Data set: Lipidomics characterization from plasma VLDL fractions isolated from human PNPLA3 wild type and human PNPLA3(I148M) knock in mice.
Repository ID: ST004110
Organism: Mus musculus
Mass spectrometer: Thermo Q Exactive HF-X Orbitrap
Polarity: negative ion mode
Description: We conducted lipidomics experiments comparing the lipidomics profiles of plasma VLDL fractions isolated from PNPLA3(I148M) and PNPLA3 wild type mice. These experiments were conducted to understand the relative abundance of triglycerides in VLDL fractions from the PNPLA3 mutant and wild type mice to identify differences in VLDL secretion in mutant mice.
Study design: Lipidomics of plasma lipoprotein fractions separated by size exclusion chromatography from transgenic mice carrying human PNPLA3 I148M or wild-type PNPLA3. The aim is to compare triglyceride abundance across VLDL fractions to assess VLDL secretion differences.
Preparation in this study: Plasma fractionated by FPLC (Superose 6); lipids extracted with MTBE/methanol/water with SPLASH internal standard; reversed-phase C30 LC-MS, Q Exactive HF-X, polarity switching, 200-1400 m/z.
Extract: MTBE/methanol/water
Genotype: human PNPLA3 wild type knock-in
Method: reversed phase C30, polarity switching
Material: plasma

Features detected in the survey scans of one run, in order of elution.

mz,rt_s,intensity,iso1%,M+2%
634.881,319,7.2e4,-,-
540.924,319,6.0e4,-,-
532.932,319,4.2e4,-,-
201.099,321,6.3e4,-,-
690.784,321,6.0e4,-,-
227.028,322,7.6e4,-,-
353.955,322,6.0e4,-,-
242.176,322,6.0e4,-,-
316.961,323,6.3e4,-,-
372.902,323,3.8e4,-,-
494.853,324,7.8e4,-,-
251.092,324,5.7e4,-,-
222.898,324,4.9e4,-,-
249.118,326,7.6e4,-,-
357.091,326,5.8e4,-,-
224.803,326,5.6e4,-,-
574.818,326,4.2e4,-,-
249.118,327,8.1e4,-,-
508.869,327,5.2e4,-,-
458.895,328,8.3e4,-,-
348.883,328,6.6e4,-,-
393.943,328,4.1e4,-,-
250.981,329,1.5e5,-,-
247.105,329,8.1e4,-,-
346.885,329,7.5e4,-,-
239.903,329,7.1e4,-,-
249.964,329,5.7e4,-,-
838.948,329,5.7e4,-,-
248.826,330,6.5e4,-,-
844.948,330,6.2e4,-,-
243.061,331,4.8e4,-,-
534.931,332,7.3e4,-,-
598.922,332,5.0e4,-,-
362.876,333,9.9e4,-,-
522.910,333,6.2e4,-,-
294.954,333,5.0e4,-,-
668.841,333,4.5e4,-,-
328.904,333,4.4e4,-,-
235.919,334,6.6e4,-,-
334.027,334,5.1e4,-,-
621.867,335,5.1e4,-,-
632.883,335,5.8e4,-,-
224.941,336,1.1e5,-,-
346.998,336,8.0e4,-,-
371.876,336,7.9e4,-,-
587.906,336,4.1e4,-,-
426.886,337,5.4e4,-,-
452.923,337,4.9e4,-,-
540.924,337,4.5e4,-,-
272.051,338,6.0e4,-,-
208.073,340,6.9e4,-,-
548.948,340,4.9e4,-,-
504.877,340,4.4e4,-,-
480.961,341,7.9e4,-,-
316.961,341,4.8e4,-,-
569.868,341,4.4e4,-,-
236.930,342,6.4e4,-,-
251.092,342,5.7e4,-,-
573.891,342,5.1e4,-,-
249.023,343,1.2e5,-,-
312.920,343,9.9e4,-,-
224.941,343,9.4e4,-,-
239.067,343,5.2e4,-,-
230.042,343,4.9e4,-,-
514.894,343,7.3e4,-,-
226.966,344,8.6e4,-,-
494.872,344,4.8e4,-,-
634.880,345,7.2e4,-,-
844.948,345,6.1e4,-,-
222.898,345,5.0e4,-,-
396.892,345,4.4e4,-,-
638.813,346,6.5e4,-,-
554.939,349,5.1e4,-,-
519.919,349,4.6e4,-,-
248.730,350,8.5e4,-,-
249.214,350,7.7e4,-,-
346.860,350,7.3e4,-,-
572.822,350,5.7e4,-,-
227.907,350,3.8e4,-,-
348.857,351,6.1e4,-,-
230.956,351,5.4e4,-,-
230.041,351,4.8e4,-,-
353.955,351,6.3e4,-,-
452.923,351,5.8e4,-,-
304.914,352,6.5e4,-,-
494.853,354,4.8e4,-,-
584.841,354,4.4e4,-,-
224.937,355,1.1e5,-,-
380.931,355,4.6e4,-,-
250.161,356,7.7e4,-,-
316.096,356,6.8e4,-,-
239.067,356,5.8e4,-,-
247.795,357,6.0e4,-,-
607.852,357,5.0e4,-,-
212.979,358,7.0e4,-,-
590.897,358,6.1e4,-,-
470.914,358,5.2e4,-,-
312.920,359,6.0e4,-,-
245.989,359,4.5e4,-,-
569.869,359,4.5e4,-,-
